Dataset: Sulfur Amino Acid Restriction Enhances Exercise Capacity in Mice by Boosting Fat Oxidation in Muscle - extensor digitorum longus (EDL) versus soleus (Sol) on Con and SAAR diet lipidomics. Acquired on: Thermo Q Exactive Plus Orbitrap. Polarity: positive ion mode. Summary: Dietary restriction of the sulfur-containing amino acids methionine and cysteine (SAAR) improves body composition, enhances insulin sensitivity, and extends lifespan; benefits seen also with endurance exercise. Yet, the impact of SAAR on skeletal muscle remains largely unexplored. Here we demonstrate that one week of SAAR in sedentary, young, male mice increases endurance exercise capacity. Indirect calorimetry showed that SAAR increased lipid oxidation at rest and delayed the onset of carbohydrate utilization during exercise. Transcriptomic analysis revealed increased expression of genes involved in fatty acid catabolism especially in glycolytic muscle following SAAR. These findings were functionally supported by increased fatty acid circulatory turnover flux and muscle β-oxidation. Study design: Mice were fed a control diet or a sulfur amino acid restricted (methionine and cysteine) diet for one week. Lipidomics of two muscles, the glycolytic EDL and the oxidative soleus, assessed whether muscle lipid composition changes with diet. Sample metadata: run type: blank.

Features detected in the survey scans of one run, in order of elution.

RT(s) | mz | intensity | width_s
565 | 482.456 | 3.4e4 | 6
567 | 369.347 | 1.9e5 | 9
567 | 423.382 | 1.5e5 | 13
567 | 510.488 | 8.5e4 | 13
567 | 456.452 | 6.8e4 | 9
567 | 606.467 | 3.9e4 | 7
567 | 834.730 | 3.6e4 | 6
567 | 265.104 | 3.2e4 | 53
567 | 552.243 | 2.9e4 | 30
567 | 504.353 | 2.9e4 | 39
567 | 412.188 | 2.7e4 | 13
568 | 588.446 | 1.2e5 | 12
568 | 334.186 | 3.7e4 | 127
568 | 253.252 | 3.6e4 | 9
568 | 496.472 | 3.2e4 | 9
568 | 664.456 | 3.1e4 | 9
568 | 524.503 | 2.9e4 | 10
570 | 598.488 | 2.0e5 | 10
570 | 523.324 | 1.4e5 | 10
570 | 689.981 | 6.5e4 | 41
570 | 355.320 | 6.4e4 | 9
570 | 574.431 | 5.8e4 | 10
570 | 600.446 | 5.6e4 | 10
570 | 381.299 | 5.3e4 | 10
570 | 540.498 | 4.4e4 | 18
570 | 559.395 | 4.0e4 | 7
570 | 547.404 | 4.0e4 | 10
570 | 602.462 | 3.4e4 | 7
570 | 441.320 | 3.4e4 | 6
570 | 336.224 | 3.2e4 | 12
570 | 438.227 | 2.8e4 | 33
570 | 784.728 | 2.8e4 | 13
570 | 364.232 | 2.6e4 | 12
571 | 501.341 | 4.4e4 | 9
571 | 436.399 | 4.3e4 | 10
571 | 458.383 | 4.1e4 | 24
571 | 490.446 | 2.8e4 | 7
573 | 690.978 | 1.4e5 | 37
573 | 688.983 | 6.3e4 | 51
573 | 314.305 | 5.1e4 | 21
573 | 635.488 | 4.7e4 | 9
573 | 542.260 | 3.8e4 | 18
573 | 540.389 | 3.7e4 | 36
573 | 337.234 | 3.6e4 | 36
573 | 397.141 | 3.3e4 | 70
573 | 340.259 | 2.8e4 | 15
573 | 494.288 | 2.7e4 | 12
573 | 518.296 | 2.7e4 | 13
573 | 323.294 | 2.5e4 | 9
574 | 335.221 | 1.4e5 | 22
574 | 442.228 | 1.3e5 | 139
574 | 637.305 | 8.5e4 | 10
574 | 341.157 | 7.9e4 | 145
574 | 654.333 | 7.7e4 | 7
574 | 339.141 | 5.3e4 | 127
574 | 364.159 | 4.9e4 | 132
574 | 272.185 | 4.9e4 | 138
574 | 526.482 | 4.5e4 | 34
574 | 538.431 | 4.4e4 | 9
574 | 478.446 | 4.2e4 | 9
574 | 315.252 | 3.6e4 | 6
574 | 309.130 | 3.6e4 | 102
574 | 355.172 | 3.2e4 | 68
574 | 652.499 | 3.2e4 | 6
574 | 736.410 | 3.1e4 | 18
574 | 528.462 | 3.1e4 | 18
574 | 281.099 | 3.0e4 | 45
574 | 706.327 | 3.0e4 | 13
574 | 360.237 | 2.8e4 | 22
574 | 337.162 | 2.7e4 | 34
574 | 690.405 | 2.5e4 | 18
574 | 516.353 | 2.5e4 | 7
575 | 354.336 | 1.4e5 | 19
575 | 336.325 | 1.4e5 | 15
575 | 413.323 | 1.1e5 | 13
575 | 376.318 | 1.0e5 | 18
575 | 278.245 | 8.0e4 | 7
575 | 453.441 | 3.9e4 | 7
577 | 357.203 | 8.4e4 | 21
577 | 542.426 | 2.8e4 | 29
577 | 512.467 | 2.8e4 | 13
578 | 528.425 | 5.2e4 | 34
578 | 467.276 | 5.1e4 | 12
578 | 360.207 | 3.5e4 | 75
578 | 281.135 | 3.4e4 | 68
578 | 599.942 | 3.2e4 | 99
578 | 310.310 | 2.9e4 | 16
578 | 586.452 | 2.5e4 | 15
580 | 498.451 | 7.6e4 | 22
580 | 394.328 | 6.9e4 | 9
580 | 323.146 | 5.3e4 | 127
580 | 556.892 | 4.7e4 | 123
580 | 311.146 | 4.6e4 | 121
580 | 474.378 | 4.5e4 | 18
580 | 568.529 | 4.0e4 | 29
580 | 503.406 | 3.7e4 | 15
581 | 411.310 | 1.6e5 | 15
581 | 481.425 | 5.5e4 | 19
581 | 287.236 | 5.3e4 | 18
581 | 423.177 | 4.6e4 | 132
581 | 483.235 | 3.9e4 | 91
581 | 608.473 | 3.4e4 | 7
581 | 580.529 | 3.0e4 | 7
581 | 596.524 | 2.9e4 | 21
581 | 420.258 | 2.6e4 | 12
583 | 595.381 | 3.8e4 | 15
583 | 435.419 | 3.7e4 | 9
583 | 400.378 | 3.4e4 | 6
583 | 436.253 | 2.6e4 | 13
584 | 267.120 | 5.4e4 | 135
584 | 392.373 | 4.7e4 | 12
584 | 255.120 | 3.4e4 | 24
584 | 481.313 | 3.0e4 | 6
584 | 428.336 | 2.9e4 | 13
586 | 494.172 | 1.4e5 | 9
586 | 369.297 | 1.2e5 | 13
586 | 364.341 | 1.2e5 | 13
586 | 667.634 | 6.3e4 | 12
586 | 263.164 | 4.4e4 | 42
586 | 707.605 | 3.9e4 | 68
586 | 766.530 | 2.8e4 | 18
586 | 582.508 | 2.4e4 | 18
587 | 497.467 | 1.9e5 | 10
587 | 400.181 | 1.2e5 | 139
587 | 327.135 | 1.1e5 | 10
587 | 270.278 | 7.6e4 | 22
587 | 519.449 | 7.6e4 | 10
587 | 709.584 | 7.3e4 | 12
587 | 584.572 | 6.2e4 | 10
587 | 693.530 | 5.3e4 | 9
587 | 447.116 | 4.7e4 | 7
587 | 379.130 | 4.5e4 | 114
587 | 283.115 | 4.5e4 | 117
587 | 660.603 | 3.7e4 | 6
587 | 690.369 | 3.7e4 | 121
587 | 397.183 | 3.6e4 | 84
587 | 664.456 | 3.6e4 | 26
587 | 568.493 | 3.4e4 | 27
587 | 556.493 | 3.3e4 | 12
587 | 446.419 | 3.3e4 | 9
587 | 392.227 | 3.0e4 | 31
587 | 532.384 | 2.9e4 | 15
587 | 413.232 | 2.6e4 | 32
589 | 371.100 | 2.0e5 | 10
589 | 656.225 | 1.4e5 | 9
589 | 331.284 | 1.4e5 | 10
589 | 432.280 | 7.5e4 | 113
589 | 295.115 | 6.0e4 | 133
589 | 669.221 | 5.9e4 | 7
589 | 573.499 | 5.8e4 | 7
589 | 710.272 | 5.5e4 | 7
589 | 697.364 | 4.4e4 | 49
589 | 633.149 | 4.2e4 | 6
589 | 335.294 | 3.7e4 | 15
589 | 602.353 | 3.4e4 | 29
589 | 457.240 | 3.3e4 | 21
589 | 550.322 | 3.3e4 | 91
589 | 367.172 | 3.1e4 | 84
589 | 564.447 | 3.1e4 | 6
590 | 426.321 | 1.7e5 | 13
590 | 431.276 | 1.4e5 | 10
590 | 259.241 | 7.0e4 | 12
590 | 305.247 | 6.4e4 | 13
590 | 409.294 | 5.7e4 | 22
590 | 665.655 | 5.0e4 | 89
590 | 355.069 | 4.7e4 | 9
590 | 750.558 | 4.3e4 | 70
590 | 295.151 | 4.0e4 | 85
590 | 710.026 | 3.8e4 | 81
590 | 325.162 | 3.5e4 | 85
590 | 619.918 | 3.4e4 | 26
590 | 505.422 | 3.1e4 | 7
590 | 516.352 | 2.8e4 | 10
592 | 685.624 | 1.9e5 | 77
592 | 758.713 | 4.7e4 | 109
592 | 657.994 | 4.7e4 | 136
592 | 766.738 | 4.5e4 | 10
592 | 369.187 | 3.2e4 | 29
592 | 409.198 | 2.8e4 | 16
593 | 650.005 | 4.5e4 | 135
593 | 725.396 | 3.3e4 | 17
593 | 302.268 | 3.1e4 | 9
595 | 757.655 | 1.4e5 | 12
595 | 798.707 | 1.2e5 | 13
595 | 772.691 | 8.8e4 | 13
595 | 476.307 | 3.7e4 | 87
595 | 504.316 | 2.7e4 | 6
595 | 402.284 | 2.7e4 | 25
595 | 552.243 | 2.6e4 | 10
596 | 744.660 | 1.3e5 | 13
596 | 772.728 | 9.2e4 | 76
596 | 414.269 | 6.5e4 | 108
596 | 621.396 | 5.6e4 | 10
596 | 616.441 | 5.6e4 | 22
596 | 314.305 | 5.1e4 | 9
596 | 743.676 | 4.5e4 | 82
596 | 532.275 | 3.6e4 | 84
596 | 399.198 | 3.4e4 | 73
596 | 271.205 | 3.2e4 | 7
598 | 730.681 | 5.3e4 | 82
598 | 370.331 | 4.2e4 | 22
598 | 722.551 | 3.8e4 | 12
598 | 464.285 | 2.8e4 | 6
599 | 325.270 | 9.2e4 | 10
599 | 303.288 | 7.3e4 | 7
599 | 381.187 | 3.5e4 | 88
599 | 396.331 | 3.4e4 | 35
600 | 360.323 | 8.0e4 | 90
600 | 310.310 | 4.4e4 | 12
600 | 539.884 | 4.2e4 | 109
600 | 297.130 | 4.0e4 | 120
600 | 419.225 | 3.8e4 | 70
600 | 784.728 | 3.4e4 | 26
600 | 593.905 | 2.7e4 | 10
602 | 253.104 | 4.8e4 | 125
602 | 646.010 | 4.5e4 | 138
602 | 458.310 | 4.3e4 | 38
602 | 690.018 | 3.1e4 | 12
602 | 301.140 | 3.0e4 | 7
603 | 812.743 | 1.7e5 | 8
603 | 854.790 | 1.5e5 | 7
603 | 719.604 | 1.4e5 | 8
603 | 681.077 | 1.4e5 | 7
603 | 686.627 | 9.6e4 | 79
603 | 379.280 | 7.6e4 | 6
603 | 357.299 | 7.5e4 | 8
603 | 386.398 | 7.2e4 | 10
603 | 810.800 | 6.4e4 | 6
603 | 692.014 | 5.5e4 | 16
603 | 399.346 | 5.3e4 | 26
603 | 394.178 | 4.4e4 | 113
603 | 479.392 | 4.3e4 | 72
605 | 740.722 | 1.6e5 | 10
605 | 682.216 | 1.5e5 | 8
605 | 767.732 | 1.3e5 | 11
605 | 381.383 | 1.2e5 | 8
605 | 796.748 | 1.1e5 | 6
605 | 681.086 | 9.1e4 | 11
605 | 484.435 | 7.1e4 | 7
605 | 868.806 | 7.1e4 | 8
605 | 405.356 | 6.8e4 | 8
605 | 646.615 | 5.3e4 | 10
606 | 505.388 | 2.0e5 | 11
606 | 422.383 | 1.9e5 | 10
606 | 734.666 | 1.0e5 | 18
607 | 875.761 | 1.8e5 | 17
607 | 838.700 | 8.9e4 | 8
607 | 805.602 | 4.6e4 | 15
609 | 888.774 | 1.7e5 | 15
609 | 828.717 | 1.5e5 | 17
609 | 745.656 | 1.5e5 | 10
609 | 349.236 | 1.2e5 | 14
609 | 988.899 | 1.1e5 | 7
609 | 332.330 | 9.6e4 | 10
609 | 827.696 | 9.2e4 | 14
609 | 701.831 | 8.1e4 | 13
609 | 339.288 | 7.8e4 | 17
609 | 253.179 | 2.4e4 | 7
610 | 709.601 | 1.4e5 | 10
610 | 902.789 | 1.1e5 | 11
610 | 707.624 | 1.1e5 | 10
610 | 297.242 | 4.2e4 | 11
612 | 533.278 | 1.5e5 | 10
612 | 463.413 | 3.7e4 | 17
613 | 483.375 | 1.9e5 | 8
613 | 830.769 | 1.9e5 | 15
613 | 776.686 | 1.3e5 | 15
613 | 889.777 | 1.0e5 | 15
613 | 741.572 | 1.0e5 | 14
613 | 355.298 | 9.3e4 | 10
613 | 958.888 | 9.2e4 | 10
613 | 407.276 | 8.8e4 | 13
613 | 402.320 | 8.0e4 | 11
613 | 636.357 | 7.3e4 | 6
613 | 724.219 | 7.2e4 | 14
613 | 401.351 | 7.2e4 | 10
613 | 703.402 | 6.8e4 | 10
614 | 848.733 | 1.7e5 | 17
614 | 799.665 | 1.5e5 | 18
614 | 319.283 | 6.5e4 | 20
614 | 690.019 | 6.3e4 | 48
614 | 750.688 | 5.6e4 | 7
614 | 804.716 | 4.6e4 | 33
616 | 308.294 | 1.1e5 | 13
616 | 318.938 | 1.0e5 | 54
616 | 385.293 | 9.5e4 | 13
616 | 930.857 | 8.5e4 | 13
616 | 876.765 | 6.0e4 | 10
616 | 767.606 | 5.3e4 | 17
616 | 839.698 | 5.2e4 | 18
617 | 388.377 | 1.9e5 | 11
617 | 408.307 | 1.3e5 | 10
617 | 443.427 | 8.0e4 | 6
617 | 803.678 | 7.5e4 | 13
617 | 610.183 | 7.4e4 | 46
617 | 345.299 | 6.6e4 | 7
617 | 343.319 | 6.1e4 | 8
617 | 485.430 | 6.0e4 | 8
617 | 462.145 | 5.9e4 | 11
619 | 442.424 | 1.6e5 | 13
619 | 461.362 | 1.4e5 | 13
619 | 361.330 | 1.3e5 | 8
619 | 431.383 | 7.8e4 | 7
619 | 378.357 | 7.7e4 | 7
619 | 880.189 | 7.4e4 | 11
619 | 367.281 | 6.8e4 | 10
619 | 381.275 | 5.9e4 | 10
619 | 766.529 | 5.1e4 | 8
619 | 430.258 | 4.6e4 | 102
619 | 552.243 | 3.7e4 | 10
620 | 318.190 | 5.8e4 | 172
620 | 483.407 | 4.9e4 | 76
621 | 546.370 | 1.6e5 | 8
621 | 412.414 | 7.7e4 | 9
621 | 560.385 | 7.3e4 | 8
621 | 615.486 | 6.1e4 | 81
621 | 532.384 | 5.6e4 | 17
621 | 353.265 | 5.0e4 | 53
621 | 444.331 | 4.2e4 | 66
621 | 490.300 | 4.2e4 | 64
621 | 334.185 | 4.1e4 | 17
621 | 354.335 | 3.3e4 | 13
621 | 805.720 | 3.3e4 | 11
623 | 447.379 | 1.2e5 | 10
623 | 766.737 | 6.9e4 | 13
623 | 499.403 | 5.6e4 | 80
623 | 407.387 | 4.7e4 | 7
623 | 628.498 | 4.6e4 | 47
623 | 269.210 | 4.6e4 | 11
623 | 604.331 | 4.1e4 | 13
623 | 591.428 | 3.3e4 | 17
623 | 690.405 | 3.2e4 | 14
623 | 720.410 | 3.1e4 | 13
624 | 715.597 | 1.7e5 | 11
624 | 737.578 | 1.1e5 | 11
624 | 738.353 | 5.9e4 | 204
624 | 518.368 | 4.9e4 | 24
624 | 446.310 | 4.8e4 | 14
624 | 495.440 | 3.5e4 | 7
624 | 454.373 | 3.2e4 | 10
626 | 757.655 | 2.0e5 | 10
626 | 744.660 | 1.4e5 | 13
626 | 465.429 | 1.2e5 | 16
626 | 772.691 | 1.1e5 | 13
626 | 552.534 | 7.0e4 | 16
626 | 482.456 | 5.9e4 | 16
626 | 474.305 | 5.1e4 | 89
626 | 582.544 | 4.9e4 | 17
626 | 269.247 | 4.0e4 | 19
626 | 983.873 | 3.7e4 | 11
626 | 744.581 | 3.7e4 | 20
626 | 504.352 | 3.5e4 | 14
626 | 500.378 | 3.4e4 | 18
626 | 340.258 | 3.1e4 | 20
627 | 798.707 | 9.6e4 | 13
627 | 510.357 | 5.5e4 | 13
627 | 490.336 | 5.0e4 | 43
627 | 553.893 | 4.7e4 | 64
627 | 615.453 | 4.1e4 | 29
627 | 464.300 | 3.8e4 | 22
627 | 360.207 | 3.5e4 | 10
627 | 602.352 | 3.3e4 | 16
629 | 695.665 | 9.6e4 | 9
629 | 431.336 | 4.3e4 | 10
629 | 506.332 | 4.0e4 | 33
629 | 443.182 | 4.0e4 | 14
629 | 687.603 | 4.0e4 | 49
629 | 476.284 | 3.9e4 | 19
629 | 532.274 | 3.8e4 | 29
629 | 539.883 | 3.4e4 | 60
629 | 444.295 | 3.4e4 | 20
630 | 646.378 | 4.1e4 | 43
630 | 556.891 | 4.0e4 | 7
630 | 504.316 | 3.8e4 | 19
631 | 365.265 | 6.5e4 | 10
631 | 762.670 | 6.1e4 | 33
631 | 617.465 | 4.5e4 | 14
633 | 737.615 | 8.9e4 | 11
633 | 418.278 | 5.2e4 | 77
633 | 681.995 | 4.7e4 | 44
633 | 269.210 | 4.0e4 | 37
634 | 400.414 | 6.0e4 | 7
634 | 397.367 | 5.6e4 | 11
634 | 500.430 | 4.3e4 | 9
634 | 263.163 | 3.8e4 | 16
634 | 383.203 | 3.4e4 | 19
636 | 730.243 | 6.9e4 | 9
636 | 743.239 | 6.3e4 | 6
636 | 731.243 | 5.4e4 | 7
636 | 283.282 | 4.5e4 | 40
636 | 420.245 | 4.5e4 | 14
636 | 414.393 | 4.5e4 | 6
636 | 459.415 | 4.2e4 | 7
636 | 339.288 | 4.1e4 | 20
636 | 719.620 | 3.6e4 | 37
636 | 665.571 | 3.4e4 | 11
637 | 408.307 | 1.6e5 | 9
637 | 431.383 | 1.5e5 | 9
637 | 485.430 | 1.4e5 | 10
637 | 266.172 | 1.1e5 | 11
